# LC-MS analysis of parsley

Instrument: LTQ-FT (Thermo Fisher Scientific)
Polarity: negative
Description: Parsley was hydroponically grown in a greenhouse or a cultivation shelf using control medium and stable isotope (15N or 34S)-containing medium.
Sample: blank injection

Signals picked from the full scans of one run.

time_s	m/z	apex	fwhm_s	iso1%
6297	430.3098	1.4e3	24	-
6297	542.3015	1.2e3	27	-
6297	713.5227	1.1e3	21	-
6297	724.5214	8.5e2	24	-
6300	425.2138	1.4e3	31	-
6311	732.6381	2.0e3	18	-
6311	325.1596	1.8e3	8	-
6311	394.8284	1.3e3	58	-
6311	958.4106	1.3e3	31	-
6313	406.7932	2.3e3	13	-
6313	1064.4439	2.2e3	9	-
6313	960.9710	2.2e3	13	-
6313	841.1345	2.2e3	26	-
6313	345.4834	2.1e3	10	-
6313	362.8033	2.0e3	13	-
6313	502.5175	1.7e3	23	-
6313	482.8074	1.7e3	13	-
6313	188.9326	1.5e3	15	-
6313	460.6326	1.2e3	31	-
6313	556.7184	1.1e3	18	-
6313	483.1834	1.1e3	20	-
6316	502.4987	2.6e3	20	-
6316	743.0221	2.6e3	13	-
6316	449.9440	2.6e3	15	-
6316	561.6375	2.5e3	18	-
6316	520.9694	2.5e3	12	-
6316	1129.4227	2.5e3	20	-
6316	502.4893	2.4e3	12	-
6316	352.7987	2.4e3	15	-
6316	517.5963	2.4e3	13	-
6316	660.6091	2.3e3	12	-
6316	516.7291	2.3e3	20	-
6316	481.5658	2.3e3	9	-
6316	840.1523	2.3e3	24	-
6316	340.8545	2.3e3	18	-
6316	564.2801	2.3e3	18	-
6316	320.8089	2.2e3	9	-
6316	541.7108	2.2e3	17	-
6316	451.0723	2.2e3	24	-
6316	957.1342	2.1e3	15	-
6316	544.6901	2.1e3	14	-
6316	517.4726	2.1e3	15	-
6316	745.5462	2.1e3	18	-
6316	564.7233	2.1e3	26	-
6316	1118.8834	2.1e3	18	-
6316	218.8683	2.1e3	18	-
6316	448.2621	2.0e3	24	-
6316	449.3819	2.0e3	55	-
6316	749.4300	2.0e3	7	-
6316	448.5416	1.8e3	31	-
6316	450.2256	1.8e3	7	-
6316	325.1844	1.8e3	15	-
6316	559.8893	1.8e3	18	-
6316	422.7978	1.6e3	58	-
6316	188.9333	1.1e3	7	-
6316	296.8183	9.6e2	10	-
6318	789.6465	2.6e3	21	-
6318	352.8533	2.3e3	24	-
6318	375.8694	1.9e3	18	-
6318	570.7137	1.8e3	20	-
6318	891.5753	1.5e3	23	-
6318	750.9942	1.4e3	24	-
6318	481.8884	1.0e3	20	-
6318	425.2066	8.3e2	36	-
6320	317.8640	2.6e3	18	-
6320	235.9260	2.4e3	26	-
6320	789.6334	2.2e3	31	-
6320	424.7833	1.7e3	14	-
6320	921.2341	1.6e3	18	-
6320	276.3778	8.7e2	27	-
6323	745.6468	1.4e3	18	-
6323	525.7163	9.4e2	19	-
6326	453.7862	2.5e3	26	-
6326	498.7835	1.3e3	14	-
6326	325.1545	1.2e3	14	-
6326	345.4769	1.1e3	26	-
6326	207.9186	7.3e2	20	-
6328	502.5088	1.7e3	45	-
6328	368.5082	1.4e3	26	-
6328	921.2539	1.2e3	19	-
6328	615.7113	9.1e2	14	-
6331	552.7663	1.1e3	12	-
6331	368.5119	8.5e2	8	-
6357	307.8556	1.2e3	13	-
6366	235.9265	1.1e3	47	-
6374	629.7217	1.1e3	17	-
6387	614.1376	9.3e2	25	-
6394	190.9285	1.9e3	16	-
6399	614.1241	9.3e2	23	-
6399	353.8489	8.7e2	28	-
